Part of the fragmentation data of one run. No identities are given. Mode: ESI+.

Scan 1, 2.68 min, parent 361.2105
```text
- 74.9715,2
- 94.0625,2
- 112.0896,4
- 113.0717,2
- 114.0540,7
- 115.0835,2
- 116.0715,22
- 121.0163,2
- 130.0994,4
- 130.9975,2
- 138.0683,3
- 156.0363,2
- 158.0942,11
- 159.0764,4
- 160.0587,4
- 160.0850,3
- 175.1205,9
- 184.0727,3
- 200.0217,3
- 201.0982,9
- 203.0643,5
- 206.0429,3
- 218.0341,5
- 219.1134,11
- 249.1411,3
- 291.1703,100
- 292.1737,25
- 293.1747,5
```

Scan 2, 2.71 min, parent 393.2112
```text
- 82.0643,6
- 84.0427,6
- 103.0074,6
- 108.0521,6
- 116.0697,7
- 135.0814,7
- 138.9873,6
- 179.1107,7
- 188.0377,7
- 191.9819,9
- 200.9922,7
- 203.0584,5
- 204.9831,6
- 206.0378,5
- 208.0549,11
- 230.1341,5
- 231.0869,5
- 232.0632,7
- 261.0028,7
- 279.9528,6
- 292.0825,7
- 296.0236,7
- 296.1908,8
- 304.2050,5
- 308.8713,5
- 365.1791,5
- 373.9743,5
- 393.2131,100
```

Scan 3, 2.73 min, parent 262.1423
```text
- 84.0792,85
- 85.0810,6
- 96.0452,3
- 97.0765,4
- 98.0946,11
- 113.0702,16
- 115.0535,4
- 120.0546,5
- 126.0915,15
- 127.0514,3
- 127.0839,4
- 127.1036,4
- 128.0715,54
- 139.0515,18
- 141.0731,3
- 141.1026,6
- 142.0870,100
- 150.9442,3
- 153.0957,5
- 155.0817,6
- 156.0633,3
- 156.1041,7
- 170.0796,3
- 170.0980,5
- 198.0861,4
- 222.9548,5
- 246.1233,4
- 256.8922,3
```

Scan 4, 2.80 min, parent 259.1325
```text
- 84.0799,6
- 85.0628,12
- 86.0964,6
- 92.0553,6
- 98.0951,28
- 99.0985,12
- 100.0781,5
- 114.0536,9
- 123.0802,8
- 126.0535,7
- 127.0045,6
- 127.0876,11
- 128.0681,7
- 128.0892,6
- 139.0887,33
- 140.0901,10
- 142.0890,100
- 143.0886,7
- 156.1019,8
- 157.1125,6
- 163.0285,6
- 167.0822,13
- 170.0875,12
- 173.0979,11
- 186.0297,6
- 191.0036,11
- 209.0888,7
- 244.1355,6
```

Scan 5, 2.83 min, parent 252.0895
```text
- 83.0582,11
- 84.0788,6
- 89.0418,7
- 103.0070,8
- 107.0514,6
- 116.0731,8
- 130.0311,7
- 132.0461,20
- 134.0992,9
- 135.0442,100
- 136.0515,8
- 140.0273,6
- 145.0847,6
- 149.1109,7
- 160.0428,22
- 161.0418,9
- 162.0560,22
- 163.0405,49
- 170.0408,6
- 178.0527,60
- 179.0030,6
- 179.0527,6
- 179.9729,6
- 180.1086,7
- 209.0165,6
- 224.0927,7
- 226.9615,6
- 229.0508,10
```

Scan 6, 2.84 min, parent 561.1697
```text
- 152.0711,5
- 174.0547,6
- 178.0541,3
- 224.0533,1
- 224.0940,10
- 225.0951,2
- 264.0607,3
- 292.0817,100
- 293.0850,17
- 294.0870,2
- 300.0799,4
- 326.0541,1
- 344.0686,3
- 459.0737,1
- 459.1136,1
```

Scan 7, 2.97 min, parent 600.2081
```text
- 142.0857,2
- 172.0661,3
- 190.0761,3
- 200.0591,2
- 226.0415,23
- 227.0417,3
- 232.0591,11
- 236.0851,1
- 244.0527,46
- 245.0606,2
- 253.0575,5
- 262.0632,100
- 263.0681,8
- 264.0711,1
- 280.0732,21
- 281.0771,1
- 295.0980,11
- 313.1094,31
- 314.1155,4
- 387.1511,4
- 413.1263,59
- 413.2077,2
- 414.1255,12
- 415.1270,3
- 431.1357,85
- 432.1381,17
- 433.1385,4
- 435.1257,1
```

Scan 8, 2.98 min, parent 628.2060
```text
- 93.0452,1
- 133.0874,1
- 160.0351,1
- 164.1056,2
- 188.0394,1
- 210.0731,4
- 232.0588,100
- 233.0624,10
- 234.0591,1
- 251.0776,2
- 265.1549,1
- 280.0725,1
- 283.1204,1
- 306.9988,1
- 412.0654,1
- 413.0795,1
- 433.2213,1
- 435.1088,4
- 436.1175,2
- 438.1009,1
- 440.0859,7
- 440.2092,1
- 441.1226,41
- 441.2289,1
- 442.1291,10
- 511.6984,1
- 581.2845,1
- 625.0278,2
```

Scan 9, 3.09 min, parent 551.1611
```text
- 131.1049,5
- 136.0747,12
- 145.9845,6
- 161.0606,11
- 181.0971,11
- 211.0666,7
- 224.0318,10
- 233.0199,8
- 252.0280,95
- 252.0788,5
- 253.0271,12
- 284.0884,5
- 292.0656,4
- 293.1612,5
- 295.1171,9
- 297.1375,8
- 298.0662,100
- 298.1239,5
- 299.0717,11
- 299.1262,49
- 300.0824,5
- 300.1248,4
- 301.0759,4
- 322.1115,5
- 322.9619,5
- 384.0086,5
- 423.1843,5
- 494.0080,5
```

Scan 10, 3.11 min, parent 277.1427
```text
- 84.0428,1
- 86.0572,3
- 90.0563,2
- 96.0431,2
- 97.0457,1
- 98.0957,35
- 99.0968,2
- 113.0708,19
- 114.0549,25
- 139.0513,2
- 141.1030,2
- 142.0875,100
- 143.0903,9
- 144.0914,1
- 156.1058,1
- 157.0644,1
- 185.0922,2
```

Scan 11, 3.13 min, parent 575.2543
```text
- 181.0969,13
- 182.0975,3
- 253.0810,2
- 254.1168,2
- 299.1240,100
- 300.1250,19
- 301.1282,2
```

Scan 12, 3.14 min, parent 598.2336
```text
- 181.0969,16
- 182.0964,3
- 204.0757,3
- 231.0732,1
- 247.0691,2
- 253.0836,3
- 275.0644,23
- 276.0639,4
- 277.0674,1
- 299.1240,100
- 300.1263,19
- 301.1301,1
- 321.1060,22
- 322.1053,16
- 323.1091,3
```

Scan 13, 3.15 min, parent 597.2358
```text
- 181.0976,15
- 182.0994,1
- 185.0329,1
- 203.0399,1
- 204.0757,3
- 214.0417,1
- 232.0591,2
- 247.0705,2
- 275.0643,30
- 276.0666,4
- 294.1097,1
- 299.1242,100
- 300.1269,8
- 321.1069,34
- 322.1071,16
- 323.1072,1
```

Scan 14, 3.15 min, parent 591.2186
```text
- 154.0159,7
- 225.0544,31
- 244.0679,10
- 252.0714,7
- 261.0795,15
- 262.0665,8
- 269.0490,32
- 275.0645,34
- 279.0890,15
- 280.0757,8
- 287.0573,52
- 294.1043,9
- 298.0449,9
- 299.1240,13
- 305.0693,100
- 306.0723,23
- 307.1316,7
- 315.0898,10
- 321.1053,50
- 324.0951,17
- 326.0868,9
- 333.0956,19
- 377.0854,7
- 427.1443,8
- 455.1428,19
- 499.1400,18
- 500.1373,9
- 545.1753,10
```

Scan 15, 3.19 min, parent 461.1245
```text
- 90.0537,16
- 132.0298,18
- 155.0159,8
- 163.0236,13
- 173.0085,19
- 190.0350,11
- 191.0184,100
- 192.0216,11
- 207.0443,10
- 208.0085,20
- 208.0448,45
- 210.0251,23
- 211.0098,14
- 216.0145,50
- 217.0146,13
- 234.0237,37
- 236.0430,11
- 237.0258,16
- 254.0142,24
- 254.0515,25
- 256.0288,30
- 262.0185,20
- 280.0302,42
- 280.0666,51
- 281.0345,15
- 281.0721,20
- 282.0450,11
- 297.0548,32
```

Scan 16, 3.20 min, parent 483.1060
```text
- 119.0820,9
- 132.9667,6
- 157.0658,7
- 162.0887,6
- 171.0322,7
- 204.0327,6
- 231.0248,7
- 232.9987,8
- 233.0436,6
- 253.1467,22
- 268.9953,9
- 280.0082,8
- 294.0589,19
- 294.1115,13
- 302.0348,7
- 314.0674,7
- 323.0346,11
- 325.0906,6
- 329.0003,6
- 336.0595,7
- 350.0681,8
- 359.9303,7
- 365.0795,100
- 366.0831,20
- 437.0663,15
- 438.2177,6
- 439.1269,7
- 483.1073,50
```

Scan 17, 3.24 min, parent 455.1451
```text
- 91.0115,3
- 100.1111,2
- 128.0714,5
- 144.1028,3
- 157.0475,3
- 159.1224,2
- 160.0344,7
- 176.0398,2
- 176.0762,2
- 188.0322,17
- 192.0095,8
- 194.0232,3
- 220.0044,94
- 221.0085,9
- 222.0007,4
- 228.0574,2
- 234.0740,57
- 235.0735,8
- 244.0620,3
- 264.0708,3
- 266.0463,100
- 267.0524,11
- 268.0414,5
- 270.1346,5
- 282.0889,4
- 291.0218,2
- 368.1946,2
- 437.2049,3
```

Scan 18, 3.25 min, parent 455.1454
```text
- 87.9758,6
- 108.0058,2
- 128.0725,3
- 148.1089,2
- 160.0399,5
- 176.0786,2
- 188.0300,27
- 189.0347,4
- 192.0090,10
- 195.0097,3
- 204.0701,3
- 220.0040,98
- 221.0022,7
- 221.9955,4
- 222.0563,8
- 234.0735,61
- 235.0615,3
- 238.0153,3
- 247.0761,2
- 252.0916,3
- 264.0736,6
- 265.1082,4
- 266.0453,100
- 267.0483,7
- 268.0447,5
- 270.0968,4
- 270.1367,8
- 408.2627,2
```

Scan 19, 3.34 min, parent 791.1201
```text
- 165.0469,2
- 214.0215,2
- 216.0414,2
- 217.0386,2
- 226.0135,2
- 244.9853,2
- 252.0148,2
- 289.0293,9
- 290.0307,4
- 335.0368,2
- 347.0681,2
- 372.4541,2
- 407.0588,100
- 408.0589,19
- 409.0494,12
- 410.0621,2
- 410.1989,3
- 437.9178,2
- 456.8874,2
- 476.9306,2
- 485.2677,2
- 527.9907,2
- 561.1495,2
- 598.4483,2
- 672.9089,2
- 676.8148,2
- 698.6550,2
- 789.4442,2
```

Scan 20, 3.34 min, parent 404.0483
```text
- 131.9980,12
- 138.0525,11
- 145.9404,7
- 146.0268,13
- 148.0434,20
- 160.0615,8
- 164.0030,27
- 178.0001,7
- 182.0390,13
- 192.0352,27
- 194.0537,8
- 214.0215,21
- 216.0312,45
- 237.9953,8
- 245.9937,7
- 248.0011,34
- 248.0813,7
- 250.0251,14
- 258.9508,7
- 266.0121,7
- 269.0486,7
- 285.0540,7
- 289.0331,100
- 303.0576,8
- 361.0224,22
- 366.9615,11
- 379.0310,8
- 385.9654,8
```

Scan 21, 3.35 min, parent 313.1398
```text
- 82.0645,6
- 84.9582,8
- 85.0358,6
- 86.0944,8
- 95.0831,6
- 97.0658,6
- 110.0694,6
- 113.0204,7
- 120.9560,6
- 122.0334,7
- 127.9999,10
- 135.0483,8
- 149.9879,7
- 162.0510,6
- 167.0730,7
- 174.1599,6
- 174.9561,7
- 182.1009,9
- 190.0764,10
- 192.0265,8
- 195.1125,54
- 224.1106,9
- 226.2569,7
- 231.7398,6
- 233.0201,6
- 297.2273,6
- 311.1434,10
- 313.1407,100
```

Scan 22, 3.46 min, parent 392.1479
```text
- 81.0750,9
- 126.0505,6
- 130.0674,7
- 133.0814,8
- 144.0828,12
- 148.9003,6
- 158.0948,7
- 159.0927,18
- 169.0776,7
- 185.0737,34
- 186.0788,10
- 186.1262,6
- 187.9815,6
- 193.1259,7
- 203.0841,7
- 205.2190,6
- 231.1173,100
- 232.0597,6
- 245.0708,6
- 259.1131,6
- 270.0443,6
- 274.9786,8
- 282.1180,7
- 290.9529,7
- 299.1833,6
- 346.1398,7
- 348.1066,7
- 389.2466,6
```

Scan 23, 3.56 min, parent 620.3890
```text
- 125.9912,5
- 168.0046,5
- 248.9846,7
- 269.9390,6
- 287.9551,6
- 289.9464,13
- 290.0103,5
- 291.9421,5
- 309.9535,5
- 331.9561,14
- 351.9630,11
- 373.9690,5
- 391.9766,9
- 393.9724,31
- 395.9750,6
- 411.9918,5
- 413.9825,15
- 415.9720,23
- 455.9940,26
- 457.9888,9
- 475.9944,30
- 477.9912,49
- 478.9968,6
- 540.0062,100
- 541.0065,12
- 558.0175,36
- 559.0230,10
- 620.3930,9
```

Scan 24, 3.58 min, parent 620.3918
```text
- 110.0730,6
- 245.9370,5
- 269.9421,5
- 289.9435,4
- 291.9402,5
- 311.9482,5
- 329.9601,4
- 331.9575,17
- 332.9368,6
- 333.9496,4
- 351.9626,9
- 353.9594,7
- 371.9673,5
- 373.9653,4
- 393.9756,21
- 413.9782,17
- 415.9725,9
- 416.9537,6
- 455.9863,24
- 457.9843,7
- 475.9946,23
- 477.9894,45
- 540.0078,100
- 541.0121,14
- 558.0172,29
- 602.3790,11
- 603.3846,5
- 620.3862,18
```

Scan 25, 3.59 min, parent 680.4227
```text
- 132.9897,6
- 147.1207,6
- 159.1146,7
- 175.1213,16
- 176.1264,12
- 206.0445,5
- 213.1674,6
- 239.0973,6
- 244.7827,6
- 273.1187,8
- 327.1104,8
- 363.9973,7
- 372.8566,5
- 384.1646,8
- 399.2210,5
- 406.2816,6
- 406.8863,5
- 423.9828,6
- 465.9556,7
- 495.3444,5
- 545.3752,6
- 547.4150,8
- 562.9290,7
- 567.9286,5
- 593.0255,6
- 622.0289,11
- 662.6379,5
- 680.4239,100
```

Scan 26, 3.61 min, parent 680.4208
```text
- 140.0820,6
- 175.1246,16
- 273.1280,9
- 285.1634,6
- 327.9706,6
- 342.2088,7
- 366.7767,7
- 388.0995,6
- 440.6687,6
- 450.9495,6
- 462.0659,10
- 476.0819,6
- 522.3057,11
- 565.3993,8
- 568.3403,12
- 584.3030,14
- 586.2764,7
- 590.3159,13
- 602.3097,9
- 606.2815,11
- 618.0062,6
- 640.3486,6
- 642.2501,9
- 643.2714,10
- 644.2587,15
- 648.2628,6
- 677.3674,6
- 680.4235,100
```

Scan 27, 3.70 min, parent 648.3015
```text
- 86.0934,3
- 164.0265,2
- 232.0875,5
- 242.0738,24
- 243.0732,2
- 248.0916,14
- 250.0950,3
- 252.1135,3
- 260.0835,30
- 261.0856,4
- 269.0862,6
- 278.0932,100
- 279.0973,11
- 280.0934,2
- 296.1050,31
- 297.1102,3
- 327.1663,4
- 328.1596,2
- 345.1725,15
- 346.1721,5
- 363.1832,2
- 399.1472,9
- 417.1559,14
- 418.1568,7
- 435.1694,8
- 445.1867,15
- 446.1870,2
- 463.1947,13
```

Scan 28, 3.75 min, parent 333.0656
```text
- 86.0946,5
- 93.0684,2
- 107.0822,2
- 108.0133,5
- 112.0872,2
- 166.0003,2
- 177.0502,2
- 179.9502,3
- 183.0421,5
- 185.0510,2
- 201.0471,4
- 201.1062,3
- 219.0677,3
- 261.0285,2
- 262.0931,8
- 275.1024,7
- 279.0981,20
- 284.1667,2
- 293.0779,3
- 293.1689,2
- 294.0847,20
- 295.0897,6
- 301.1615,3
- 302.0880,3
- 303.0957,100
- 303.2329,2
- 304.1029,12
- 333.0659,35
```

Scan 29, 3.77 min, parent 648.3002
```text
- 202.0482,5
- 214.0802,4
- 232.0902,5
- 242.0722,16
- 243.0770,2
- 248.0880,18
- 250.1041,3
- 252.1150,3
- 260.0827,35
- 261.0855,3
- 278.0937,100
- 279.0969,10
- 280.0922,2
- 296.1053,25
- 333.0684,8
- 334.0720,7
- 335.0672,8
- 345.1708,20
- 346.1780,2
- 399.1451,8
- 417.1556,26
- 418.1588,4
- 435.1682,8
- 445.1895,24
- 446.1851,2
- 463.1987,23
- 464.2035,6
- 473.1169,3
```

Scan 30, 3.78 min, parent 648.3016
```text
- 158.1223,4
- 202.0456,2
- 242.0722,19
- 243.0723,3
- 248.0892,17
- 260.0829,33
- 261.0855,4
- 278.0934,100
- 279.0947,11
- 280.0948,2
- 296.1041,29
- 298.1030,2
- 327.1637,5
- 333.0666,6
- 334.0681,3
- 335.0613,4
- 345.1714,14
- 346.1682,2
- 363.1820,2
- 399.1516,4
- 417.1574,22
- 418.1554,4
- 435.1677,10
- 436.1713,2
- 445.1874,22
- 446.1948,5
- 463.1992,21
- 464.2025,5
```

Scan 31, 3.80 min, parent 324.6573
```text
- 79.0472,5
- 84.9955,7
- 86.0954,7
- 103.0066,5
- 110.0707,8
- 114.1261,5
- 128.0040,6
- 136.0515,11
- 146.0138,9
- 158.1203,55
- 159.1247,11
- 164.0258,6
- 182.0393,5
- 182.0945,27
- 204.1306,5
- 210.0906,7
- 214.0781,9
- 234.1014,7
- 242.0714,34
- 250.0994,14
- 252.1151,6
- 260.0819,19
- 261.0851,9
- 278.0933,100
- 279.1004,15
- 282.0862,5
- 296.1053,47
- 302.1814,5
```

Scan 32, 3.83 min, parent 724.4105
```text
- 84.0808,2
- 147.1143,2
- 158.0925,4
- 159.1191,2
- 175.1194,9
- 201.0980,2
- 217.1100,2
- 219.1124,15
- 220.1125,5
- 252.1888,2
- 288.0752,2
- 337.2483,2
- 412.1901,2
- 445.1852,2
- 512.3516,3
- 547.3857,60
- 548.3938,13
- 549.3883,4
- 550.1959,2
- 563.9905,2
- 565.3698,2
- 565.4123,2
- 566.4097,3
- 586.7525,2
- 587.3854,2
- 596.1618,2
- 609.3464,2
- 724.4111,100
```

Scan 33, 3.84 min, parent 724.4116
```text
- 85.0625,2
- 130.0947,2
- 158.0996,2
- 175.1181,6
- 202.0527,2
- 219.1116,18
- 220.1148,2
- 225.1586,2
- 243.0146,2
- 248.0941,5
- 252.1919,2
- 268.1679,2
- 352.0420,2
- 403.0614,2
- 471.3459,2
- 495.3454,2
- 508.3141,2
- 508.6965,2
- 512.3480,3
- 513.3384,2
- 529.3643,3
- 547.3893,62
- 547.5795,2
- 548.3874,14
- 549.3911,7
- 554.7657,2
- 582.3517,5
- 724.4125,100
```

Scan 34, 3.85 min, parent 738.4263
```text
- 116.0700,1
- 132.0390,2
- 158.1003,2
- 159.0983,1
- 175.1206,2
- 176.1242,1
- 219.1071,3
- 232.0598,1
- 271.1243,1
- 277.1631,1
- 293.2311,2
- 355.2185,1
- 380.0884,1
- 406.9001,2
- 423.2594,2
- 450.1952,1
- 474.4101,1
- 494.3382,2
- 512.3697,2
- 514.0653,1
- 547.3869,43
- 548.3935,8
- 549.3830,2
- 582.3398,2
- 609.3573,1
- 677.2537,2
- 689.4980,1
- 738.4269,100
```

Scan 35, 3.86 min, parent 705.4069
```text
- 107.0848,3
- 110.0673,3
- 148.1189,3
- 182.0556,7
- 182.0954,6
- 183.0928,3
- 228.1009,100
- 229.1019,7
- 264.0799,3
- 292.1381,4
- 327.2850,3
- 337.2470,3
- 424.0623,3
- 424.2830,6
- 428.0447,3
- 443.2964,5
- 464.4413,3
- 519.7327,3
- 609.3598,8
- 644.0032,12
- 651.3870,6
- 669.4048,10
- 670.3886,8
- 671.3955,4
- 687.4066,21
- 688.4048,10
- 689.4068,4
- 705.4062,83
```

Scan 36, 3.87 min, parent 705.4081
```text
- 170.9662,3
- 179.0889,3
- 182.0956,13
- 186.0742,3
- 228.1006,100
- 229.0793,3
- 229.1020,9
- 248.0976,3
- 340.0480,4
- 359.0121,3
- 359.9771,3
- 364.1258,3
- 368.9340,4
- 430.1506,3
- 442.3164,3
- 473.5439,3
- 561.0805,3
- 582.3502,4
- 583.3610,3
- 588.3740,3
- 593.3578,3
- 650.1140,3
- 669.3906,7
- 670.3987,5
- 687.3890,13
- 687.4606,3
- 688.3959,10
- 705.4073,52
```

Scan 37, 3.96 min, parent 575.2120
```text
- 172.1091,4
- 181.0757,9
- 231.1160,2
- 299.1028,100
- 300.1062,18
- 301.1073,2
- 526.3660,2
```

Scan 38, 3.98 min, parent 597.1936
```text
- 87.9749,4
- 125.0683,3
- 130.0668,4
- 171.0802,3
- 185.0733,6
- 226.1123,4
- 227.1092,3
- 232.0390,15
- 233.0426,7
- 247.0512,13
- 256.1140,3
- 275.0410,82
- 276.0427,13
- 289.0875,3
- 299.1003,3
- 301.0951,4
- 304.0202,3
- 321.0857,100
- 322.0869,9
- 323.1506,4
- 325.1778,29
- 326.1749,4
- 329.1167,3
- 364.1013,4
- 388.0315,3
- 485.1072,4
- 512.6594,4
- 594.3897,5
```

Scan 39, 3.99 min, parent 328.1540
```text
- 82.0273,6
- 93.0427,6
- 95.0583,5
- 109.1026,5
- 110.0716,100
- 121.0762,5
- 123.0929,9
- 136.0515,43
- 137.0543,7
- 138.1049,40
- 139.0547,5
- 144.0861,6
- 154.0610,19
- 164.0809,6
- 166.1357,7
- 179.1278,7
- 182.0432,5
- 182.0589,7
- 182.0936,35
- 193.0668,5
- 198.0551,5
- 210.1261,32
- 211.0844,7
- 228.1013,11
- 256.1205,19
- 282.1456,22
- 313.2786,5
- 328.1503,7
```

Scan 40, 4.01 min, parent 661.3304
```text
- 104.9993,2
- 130.0486,2
- 147.0789,3
- 147.1168,2
- 156.0786,5
- 157.0358,3
- 227.1244,2
- 253.0511,2
- 271.0576,17
- 277.1024,2
- 322.0847,2
- 326.1907,2
- 336.7506,2
- 412.2845,2
- 430.2973,2
- 436.6883,2
- 456.3234,2
- 477.2182,2
- 508.2579,2
- 528.2933,20
- 529.3062,6
- 546.2962,2
- 561.3094,2
- 579.3990,2
- 599.3323,3
- 605.3640,2
- 643.3110,3
- 661.3307,100
```

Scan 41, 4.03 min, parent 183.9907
```text
- 78.0321,8
- 81.0661,4
- 82.0645,3
- 84.9580,5
- 96.0009,3
- 97.9678,5
- 99.9335,5
- 103.0590,3
- 107.9712,3
- 108.0020,34
- 111.0795,4
- 113.9613,3
- 116.0646,3
- 122.0053,31
- 123.0015,4
- 123.9991,4
- 131.9788,3
- 137.9990,4
- 138.9725,8
- 141.0682,3
- 143.0752,3
- 153.9602,3
- 165.9791,100
- 166.9852,12
- 167.9765,3
- 171.0352,4
```

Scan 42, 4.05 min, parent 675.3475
```text
- 116.0737,2
- 156.0759,2
- 158.1234,2
- 175.1205,3
- 219.1126,8
- 222.0406,3
- 267.0677,2
- 285.0694,9
- 312.1050,2
- 341.1709,2
- 411.2026,2
- 426.2375,2
- 430.3105,2
- 452.2747,2
- 494.3415,2
- 499.2984,2
- 528.2990,5
- 544.2762,2
- 547.3848,32
- 561.2828,5
- 567.3055,3
- 590.3145,2
- 619.2440,4
- 620.2458,2
- 637.2357,3
- 641.2313,2
- 657.3235,2
- 675.3459,100
```

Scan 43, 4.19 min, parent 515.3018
```text
- 106.0493,32
- 128.0329,9
- 159.1194,5
- 161.1347,6
- 337.2562,21
- 338.2586,7
- 355.2679,11
- 413.2671,47
- 414.2683,7
- 431.2768,27
- 432.2795,4
- 442.2960,19
- 443.3003,9
- 454.2660,4
- 456.3102,20
- 460.3066,33
- 461.3100,14
- 468.2439,8
- 472.2739,10
- 478.3137,6
- 486.2555,14
- 490.2877,5
- 498.2541,7
- 499.2596,6
- 500.2994,100
- 501.3007,17
- 504.2679,19
- 505.2694,6
```

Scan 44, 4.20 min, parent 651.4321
```text
- 130.0885,1
- 172.1103,16
- 173.1136,2
- 189.1346,1
- 337.2533,1
- 338.2626,1
- 466.3347,1
- 484.3451,4
- 485.3504,1
- 502.3538,2
- 526.3651,7
- 527.3629,3
- 529.3792,1
- 543.3890,4
- 544.3967,1
- 561.4024,100
- 562.4048,36
- 563.4063,7
- 564.4083,2
- 587.3837,2
- 588.3705,1
- 605.3950,1
- 651.4329,17
```

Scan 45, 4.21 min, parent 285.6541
```text
- 75.0196,33
- 88.0391,62
- 95.0850,100
- 98.9759,31
- 113.9858,45
- 123.0785,31
- 152.0802,47
- 159.1185,37
- 162.0105,81
- 173.1357,37
- 177.1154,38
- 186.1153,32
- 187.1089,56
- 200.7846,41
- 209.1250,46
- 210.1237,30
- 211.1511,31
- 214.1269,36
- 215.1215,55
- 224.1280,77
- 231.1255,60
- 233.1317,82
- 240.1287,59
- 246.1574,34
- 259.1383,41
- 277.1481,43
- 281.2266,48
- 284.1181,40
```

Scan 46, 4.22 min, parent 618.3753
```text
- 110.0702,3
- 136.0514,3
- 182.0582,4
- 182.0948,35
- 183.0994,3
- 210.0894,3
- 228.1005,100
- 229.1024,13
- 230.1046,2
- 291.9424,2
- 329.9584,2
- 331.9524,2
- 333.9486,2
- 351.9586,2
- 353.9539,1
- 393.9701,2
- 413.9803,3
- 415.9785,3
- 455.9916,5
- 457.9877,2
- 476.0018,4
- 477.9922,7
- 496.0054,1
- 540.0062,21
- 541.0065,3
- 558.0181,6
- 559.0137,1
- 618.3740,5
```

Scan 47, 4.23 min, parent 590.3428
```text
- 87.8938,2
- 93.0478,2
- 110.0711,19
- 111.0734,5
- 149.1341,2
- 156.0790,100
- 157.0786,5
- 159.1186,2
- 161.1333,3
- 165.1270,2
- 186.0780,2
- 186.1255,4
- 198.0818,3
- 199.1470,2
- 200.0687,84
- 200.1589,3
- 201.0724,6
- 202.0749,2
- 337.2494,2
- 355.2685,3
- 540.3752,3
- 547.3878,5
- 552.2949,2
- 558.4058,2
- 565.4025,2
- 587.3763,2
- 588.3613,6
- 590.3442,12
```

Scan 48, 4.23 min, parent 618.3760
```text
- 110.0700,5
- 125.9922,1
- 136.0511,4
- 182.0591,3
- 182.0943,39
- 183.0980,3
- 210.0923,4
- 228.1003,100
- 229.1037,12
- 230.1073,2
- 269.9384,2
- 289.9467,2
- 331.9561,4
- 333.9500,2
- 349.9639,2
- 373.9670,2
- 391.9755,2
- 393.9739,6
- 395.9663,1
- 413.9766,4
- 415.9754,4
- 455.9880,6
- 457.9868,2
- 475.9938,5
- 477.9928,8
- 540.0069,18
- 558.0175,8
- 618.3765,6
```

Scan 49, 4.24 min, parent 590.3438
```text
- 93.0676,2
- 110.0709,24
- 111.0739,2
- 123.0810,1
- 152.0754,2
- 156.0788,100
- 157.0829,3
- 159.1214,2
- 161.1356,2
- 182.0558,5
- 185.1309,2
- 186.1267,4
- 198.0785,2
- 200.0699,58
- 201.0711,8
- 319.2446,2
- 337.2487,2
- 355.2648,5
- 489.2736,2
- 502.2280,2
- 518.3100,2
- 540.3763,2
- 568.2516,2
- 575.4518,1
- 576.4044,2
- 587.3800,3
- 588.3671,4
- 590.3413,10
```

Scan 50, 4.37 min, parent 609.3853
```text
- 81.0684,1
- 101.0583,1
- 115.0871,1
- 116.0701,5
- 148.0603,1
- 158.0942,6
- 175.1215,40
- 176.1240,2
- 201.1014,6
- 213.1653,1
- 219.1114,100
- 220.1147,9
- 221.1215,1
- 255.2135,1
- 355.2679,2
- 474.3133,1
- 504.2643,1
- 522.2725,1
- 540.2888,1
- 554.3132,2
- 609.3851,92
```

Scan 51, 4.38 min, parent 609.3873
```text
- 110.0712,1
- 116.0702,3
- 128.1406,1
- 128.9514,1
- 158.0937,6
- 175.1197,42
- 176.1253,2
- 201.1002,3
- 219.1114,100
- 220.1139,7
- 221.1282,1
- 230.1088,1
- 355.2659,3
- 372.2967,1
- 373.2751,2
- 438.3021,2
- 456.3151,2
- 504.2692,2
- 522.2697,2
- 540.2371,1
- 540.2892,1
- 548.2891,2
- 548.7841,1
- 554.3179,7
- 555.3158,3
- 562.2231,1
- 566.2930,1
- 609.3863,100
```

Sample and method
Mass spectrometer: maXis
Study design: Synthetic mixtures of conjugated bile acids were made by coupling bile acids with amino acids and analysed by LC-MS/MS to build reference spectra. These standards support reverse metabolomics searches of public data. There are no biological groups to compare.
Run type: standard
Method: maXis Q-ToF LC-MS/MS
Material: synthetic conjugated bile acid mixture (bile acids CA, CDCA, DCA, HDCA, UDCA, muricholic acids with amino acids)
Project: Synthetic Conjugated Bile Acid Mixtures qtof
Accession: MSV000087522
